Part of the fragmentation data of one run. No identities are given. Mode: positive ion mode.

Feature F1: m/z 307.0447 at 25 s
230.1590(100%), 229.1549(98%), 142.0868(14%), 231.1590(12%), 165.0437(8%), 143.0905(8%), 270.1367(7%), 130.0491(7%), 153.0412(7%), 175.0050(7%), 147.0341(7%), 191.0577(6%), 144.1033(6%), 165.0080(5%), 229.1201(5%), 132.1013(5%), 214.1124(5%), 70.0666(4%), 288.1513(4%), 211.0146(4%), 152.0582(4%), 244.1164(4%), 242.1011(4%), 156.1016(4%), 128.0391(3%), 98.0629(3%), 271.1292(3%), 213.1250(3%)

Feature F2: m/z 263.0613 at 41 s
114.0077(100%), 140.0058(65%), 154.0196(34%), 208.9969(33%), 128.0241(27%), 105.0032(24%), 126.0083(22%), 182.0355(21%), 168.0198(18%), 190.9894(17%), 149.0088(15%), 100.0113(15%), 119.0009(13%), 117.0034(11%), 159.0002(10%), 163.0056(10%), 177.0138(9%), 237.0307(9%), 131.0007(8%), 146.9966(8%), 123.0122(8%), 219.0205(7%), 255.0416(7%), 127.0159(7%), 220.1168(7%), 227.0088(7%), 183.0168(7%), 209.0335(7%)

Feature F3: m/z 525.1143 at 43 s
237.0289(100%), 363.0606(62%), 219.0198(46%), 255.0389(45%), 177.0079(28%), 279.0364(28%), 345.0573(23%), 261.0274(20%), 191.0238(13%), 364.0644(13%), 173.0138(11%), 317.0568(11%), 201.0100(10%), 195.0215(9%), 158.9992(9%), 309.0504(8%), 175.0300(8%), 193.0404(7%), 317.0262(6%), 365.0648(6%), 273.0255(6%), 381.0689(5%), 321.0499(5%), 217.0430(5%)

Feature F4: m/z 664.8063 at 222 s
622.0294(100%), 664.8029(45%), 315.1659(30%), 146.0651(22%), 298.1381(16%), 102.0569(15%), 141.1031(15%), 169.0993(14%), 225.0998(14%), 110.0720(14%), 656.2844(14%), 174.0592(13%), 642.2179(12%), 623.0278(9%), 104.0529(8%), 456.2433(8%), 471.1703(7%), 412.7311(7%), 269.1080(7%), 535.2286(7%), 136.0762(6%), 303.1064(6%), 578.2711(6%), 114.0648(6%), 500.2095(6%), 129.0665(6%), 535.7299(6%), 657.2827(6%)

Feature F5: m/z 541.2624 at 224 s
541.2622(100%), 129.1046(4%), 539.2586(3%), 136.0772(3%), 110.0721(2%), 242.1280(2%), 114.0669(2%), 169.0947(2%), 183.1080(2%)

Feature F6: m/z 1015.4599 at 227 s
768.2686(100%), 786.2770(65%), 899.3660(63%), 697.2333(48%), 998.4301(39%), 513.1456(32%), 769.2693(31%), 900.3606(27%), 614.1920(27%), 679.2242(24%), 999.4311(18%), 787.2836(18%), 715.2419(17%), 698.2355(15%), 680.2227(13%), 770.2804(11%), 485.1534(10%), 596.1887(10%), 788.2964(8%), 384.1099(7%), 1015.4680(7%), 274.1415(7%), 387.2285(7%), 901.3643(6%), 467.1361(5%), 615.2004(5%), 771.2775(5%), 1000.4335(5%)

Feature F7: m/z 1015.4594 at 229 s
768.2677(100%), 899.3632(45%), 786.2781(39%), 697.2330(39%), 769.2701(37%), 679.2192(33%), 513.1464(30%), 998.4293(30%), 384.1070(23%), 900.3643(19%), 787.2828(18%), 614.1967(18%), 680.2238(14%), 770.2743(12%), 999.4294(11%), 596.1918(11%), 698.2418(11%), 514.1500(9%), 715.2438(9%), 716.2483(6%), 615.1920(6%), 699.2379(5%), 387.2261(5%), 901.3724(5%), 356.1162(4%), 1000.4448(4%), 385.1134(3%), 274.1412(3%)

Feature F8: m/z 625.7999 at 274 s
623.0323(100%), 622.0288(66%), 624.0368(18%), 540.0032(13%), 541.0105(9%), 393.9694(6%), 477.9893(5%), 147.0781(4%), 558.0175(4%), 478.9891(3%), 559.0184(3%)

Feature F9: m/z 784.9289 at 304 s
314.1711(100%), 243.1353(54%), 385.2091(45%), 454.2334(45%), 567.3169(34%), 472.2421(28%), 225.1234(28%), 568.3166(22%), 284.1287(15%), 455.2385(15%), 656.3657(15%), 244.1347(13%), 473.2468(13%), 753.4161(13%), 585.3183(12%), 569.2949(12%), 315.1792(12%), 640.3263(12%), 397.2075(10%), 386.2149(10%), 711.3707(9%), 498.2564(8%), 622.3200(7%), 369.2165(7%), 480.2378(7%), 657.3607(6%), 641.3193(6%), 256.1640(6%)

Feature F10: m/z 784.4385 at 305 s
314.1721(100%), 243.1350(57%), 454.2312(57%), 385.2086(54%), 567.3130(39%), 225.1243(35%), 472.2419(32%), 284.1248(24%), 315.1748(24%), 640.3323(23%), 656.3613(17%), 568.3154(16%), 397.2094(15%), 455.2362(15%), 585.3281(14%), 386.2134(13%), 569.2995(12%), 86.0971(12%), 244.1344(12%), 753.4154(11%), 711.3672(10%), 480.2452(9%), 551.2853(9%), 185.1303(8%), 369.2184(7%), 286.1776(7%), 641.3300(6%), 468.2458(6%)

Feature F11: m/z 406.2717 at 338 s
114.0675(100%), 193.1593(69%), 293.2133(42%), 294.2180(11%), 135.1197(8%), 95.0517(8%), 194.1635(6%), 133.0986(6%), 390.2755(6%), 275.2036(5%), 115.0703(5%), 97.0667(4%), 147.0829(4%), 167.0688(4%)

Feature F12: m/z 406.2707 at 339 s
114.0673(100%), 193.1596(56%), 293.2111(27%), 294.2160(11%), 147.1141(8%), 194.1642(6%), 275.2007(6%), 115.0670(6%), 390.2744(6%), 95.0500(5%), 123.0551(5%), 147.0738(5%), 149.1325(5%), 135.1159(4%), 173.1170(4%)

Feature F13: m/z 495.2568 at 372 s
495.2574(100%), 493.2777(34%), 209.0813(21%), 493.2412(15%), 335.1476(13%), 407.2000(13%), 184.0789(12%), 349.1959(9%), 213.1097(8%), 287.1876(7%), 351.2144(6%), 407.2387(6%), 336.1504(6%), 251.1258(6%), 249.1090(6%), 309.1679(5%)

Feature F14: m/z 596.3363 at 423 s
184.0747(100%), 593.3284(10%), 596.3447(9%), 593.3630(8%), 185.0775(5%), 125.0001(4%), 594.3325(4%)

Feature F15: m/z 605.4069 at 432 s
603.4099(100%), 605.4114(14%), 133.0858(8%), 233.1914(7%), 145.0847(6%), 407.2001(5%), 125.0972(4%), 177.1132(4%), 137.0500(4%), 277.2189(4%), 229.1504(4%), 415.2686(4%), 121.0667(4%), 147.0835(4%), 209.1182(3%), 463.3080(3%), 213.1098(3%), 243.1626(3%), 89.0595(3%), 351.2154(3%), 495.2516(3%)

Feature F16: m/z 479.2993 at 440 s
479.2998(100%), 477.2869(18%), 104.1089(16%), 184.0745(8%), 333.1986(7%), 124.9997(7%), 271.1918(6%), 391.2552(6%), 237.1495(5%)

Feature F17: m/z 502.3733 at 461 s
121.0671(100%), 247.2053(84%), 145.0875(77%), 109.1019(71%), 173.1188(57%), 291.2338(55%), 89.0621(49%), 123.0803(47%), 359.2062(47%), 165.0934(46%), 85.1020(42%), 209.1189(40%), 283.2187(39%), 133.0872(38%), 299.2217(35%), 397.2597(32%), 203.1369(32%), 95.0875(31%)

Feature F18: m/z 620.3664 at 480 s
540.0077(100%), 477.9901(37%), 558.0190(32%), 475.9968(16%), 393.9733(16%), 455.9910(14%), 413.9777(11%), 415.9727(11%), 541.0079(11%), 331.9547(8%), 351.9639(6%), 289.9408(6%), 478.9891(5%), 373.9660(4%), 353.9546(4%), 105.0695(4%), 457.9865(4%), 395.9660(3%), 290.9244(3%), 559.0261(3%)

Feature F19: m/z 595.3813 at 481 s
593.3686(100%), 595.3784(60%), 105.0701(22%), 592.3481(9%), 592.3810(8%), 123.0597(7%), 145.0864(6%), 407.2446(6%), 253.1445(6%), 309.1987(6%), 277.2200(6%), 151.1154(5%), 307.1937(5%)

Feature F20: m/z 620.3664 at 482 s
540.0079(100%), 477.9919(33%), 558.0196(33%), 475.9955(20%), 393.9726(20%), 455.9904(17%), 413.9782(15%), 415.9717(12%), 541.0118(11%), 331.9540(11%), 351.9617(9%), 457.9886(6%), 289.9444(5%), 353.9578(4%), 478.9948(4%), 559.0180(4%), 291.9404(4%), 395.9669(4%), 602.0248(3%), 247.9358(3%), 269.9383(3%), 373.9626(3%), 329.9557(3%)

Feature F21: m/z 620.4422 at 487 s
540.0084(100%), 620.4436(43%), 477.9904(36%), 558.0189(30%), 455.9891(18%), 475.9957(17%), 393.9747(16%), 413.9783(13%), 415.9738(12%), 541.0098(11%), 331.9561(11%), 351.9604(8%), 457.9879(7%), 289.9474(6%), 478.9832(4%), 373.9651(4%), 559.0200(4%), 333.9526(4%), 353.9555(4%), 269.9366(3%), 494.0089(3%), 602.0228(3%)

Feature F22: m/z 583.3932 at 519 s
583.3958(100%), 581.3986(9%), 447.2988(6%), 563.3987(5%), 580.3816(4%)

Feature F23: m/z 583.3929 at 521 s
583.3930(100%), 581.4100(7%), 157.1068(5%), 558.0242(5%), 581.3367(5%)

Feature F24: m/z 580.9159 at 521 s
579.3914(100%), 579.3562(94%), 447.2973(94%), 389.2514(56%), 505.3385(47%)

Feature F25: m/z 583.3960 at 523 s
583.3951(100%), 581.3867(8%), 580.3863(7%)

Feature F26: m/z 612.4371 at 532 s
447.2925(100%), 175.1395(96%), 609.3954(95%)

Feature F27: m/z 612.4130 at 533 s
612.4141(100%), 175.1341(5%), 389.2562(4%), 447.2893(4%), 283.2670(3%)

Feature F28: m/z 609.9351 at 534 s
117.0929(100%), 389.2468(99%), 283.2678(48%), 447.2952(46%), 115.0769(35%), 563.3756(35%)

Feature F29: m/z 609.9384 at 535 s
389.2523(100%), 117.0908(81%), 607.3754(74%), 447.2979(68%), 313.1957(47%)

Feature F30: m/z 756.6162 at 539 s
184.0743(100%), 696.5927(24%), 756.6093(20%), 697.5982(13%), 694.5786(13%), 255.2116(9%), 754.5937(9%), 695.5860(7%), 678.5921(6%), 185.0773(6%), 648.5334(4%), 124.9974(3%), 647.5407(3%)

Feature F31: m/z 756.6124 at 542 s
184.0745(100%), 756.6127(20%), 696.5834(17%), 694.5769(16%), 697.5955(12%), 754.5998(11%), 255.2106(10%), 185.0778(6%), 695.5763(6%), 678.5773(5%), 649.5450(4%), 161.1304(3%), 539.4902(3%), 647.5398(3%), 738.5991(3%)

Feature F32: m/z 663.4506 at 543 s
663.4445(100%), 622.0183(19%), 661.4979(6%), 117.0924(5%), 115.0797(4%), 621.3954(4%)

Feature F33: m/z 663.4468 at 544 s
663.4476(100%), 622.0298(25%)

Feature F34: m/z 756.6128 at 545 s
184.0739(100%), 696.5955(23%), 756.6099(18%), 754.6028(13%), 694.5744(13%), 255.2114(12%), 695.5764(8%), 697.5920(8%), 678.5835(5%), 185.0789(5%), 738.5997(4%), 537.4660(4%), 736.5773(4%), 676.5590(3%), 649.5540(3%), 698.5988(3%)

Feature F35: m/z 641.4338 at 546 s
641.4326(100%), 117.0946(5%), 563.3784(4%), 389.2561(4%), 505.3355(3%), 233.1754(3%), 331.2086(2%), 447.2874(2%), 175.1351(2%)

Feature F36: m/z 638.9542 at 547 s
447.2968(100%), 389.2529(81%), 117.0912(61%), 505.3294(59%), 186.1245(56%), 635.7397(53%), 636.0754(52%), 636.4055(51%), 175.1311(49%), 563.3801(48%), 157.1222(43%), 448.3000(43%), 157.1052(39%), 313.2011(36%), 621.4100(34%)

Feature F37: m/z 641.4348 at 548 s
641.4329(100%), 389.2494(6%), 447.2921(6%), 621.4172(4%), 505.3389(3%), 157.1056(3%), 117.0906(2%), 186.1224(2%), 313.1989(2%), 563.3800(2%), 255.1596(2%), 331.2090(2%)

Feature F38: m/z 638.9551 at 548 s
389.2528(100%), 117.0892(67%), 447.2936(67%), 563.3774(63%), 186.1237(58%), 621.4131(39%), 564.3792(38%), 255.1565(35%), 332.2036(34%)

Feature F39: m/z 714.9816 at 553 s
714.9815(100%), 306.2793(39%), 696.5909(14%), 697.5902(6%), 477.2990(5%), 577.5143(5%)

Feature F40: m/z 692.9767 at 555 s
692.9682(100%), 575.5002(7%), 433.2801(5%), 549.3653(5%), 447.2854(5%)

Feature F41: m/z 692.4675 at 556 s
692.4653(100%), 117.0924(6%), 433.2762(4%), 549.3589(4%), 255.2018(3%), 491.3116(3%)

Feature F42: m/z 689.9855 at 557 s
433.2859(100%), 607.3906(82%), 390.2556(64%), 505.3386(64%), 175.1277(62%)

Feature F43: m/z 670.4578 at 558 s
670.4528(100%), 622.0230(7%), 117.0923(6%), 447.2921(4%), 389.2517(3%), 505.3416(3%), 621.4261(3%), 563.3823(2%), 175.1336(2%), 371.2443(2%)

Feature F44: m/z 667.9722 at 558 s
622.0300(100%), 117.0910(60%), 447.2924(57%), 389.2482(49%), 505.3333(40%), 175.1324(39%), 186.1255(29%), 563.3744(28%), 331.2092(23%), 564.3774(22%), 621.4140(22%), 115.0771(20%), 506.3459(19%)

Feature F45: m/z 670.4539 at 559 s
670.4534(100%), 447.2940(5%), 622.0342(4%), 389.2498(4%), 117.0910(4%), 505.3374(3%), 563.3771(3%), 331.2100(2%), 621.4125(2%), 175.1329(2%), 313.1958(2%), 99.0810(2%), 564.3797(2%), 157.1204(2%), 186.1260(1%), 667.4012(1%), 575.4965(1%)

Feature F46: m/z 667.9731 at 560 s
622.0278(100%), 505.3383(65%), 389.2535(57%), 563.3757(53%), 117.0916(50%), 175.1334(36%), 447.2975(35%), 186.1200(34%), 331.2075(32%), 157.1081(28%), 621.4103(25%), 371.2411(21%), 665.4180(20%), 115.0757(20%), 390.2361(19%), 448.2981(18%), 623.0283(18%), 108.0832(16%)

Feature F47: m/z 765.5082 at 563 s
765.5115(100%), 184.0706(9%), 447.2889(9%), 186.1236(6%), 99.0800(5%), 117.0888(4%), 457.2249(4%), 157.1218(4%), 463.2780(4%), 185.0801(4%)

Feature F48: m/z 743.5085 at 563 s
743.4999(100%), 306.2810(10%), 603.5320(9%), 184.0719(7%), 308.2954(6%), 117.0932(6%), 447.2908(4%), 175.1304(3%), 108.0862(3%), 419.2690(3%), 505.3431(3%), 563.3742(3%), 604.5324(3%)

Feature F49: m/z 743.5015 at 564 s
743.4996(100%), 603.5352(7%), 477.2988(6%), 419.2607(5%), 306.2795(5%), 186.1240(4%), 117.0922(3%), 175.1299(3%), 535.3440(3%), 233.1762(3%), 184.0749(3%), 709.4624(3%), 604.5349(3%), 563.3700(3%), 389.2518(2%), 172.1115(2%), 710.4724(2%), 651.4199(2%), 361.2163(2%), 689.4633(2%), 506.3336(2%), 679.4474(2%), 115.0772(2%)

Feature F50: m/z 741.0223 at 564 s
603.5306(100%), 306.2798(87%), 308.2983(78%), 433.2296(72%), 651.4167(60%), 738.5132(56%), 447.2965(50%), 117.0906(45%), 99.0800(37%), 604.5203(36%)

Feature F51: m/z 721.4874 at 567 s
721.4846(100%), 184.0719(17%), 577.5168(5%), 117.0920(5%), 175.1350(5%), 433.2693(4%), 719.5964(3%), 718.4785(3%), 307.2835(3%), 375.2472(3%), 607.3996(3%), 434.2832(3%)

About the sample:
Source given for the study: food metagenome
Acquired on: maXis
Material: food
Method: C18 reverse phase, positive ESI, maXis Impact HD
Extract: ethanol-water
Study: GFOP - Food - Plate1-26;28
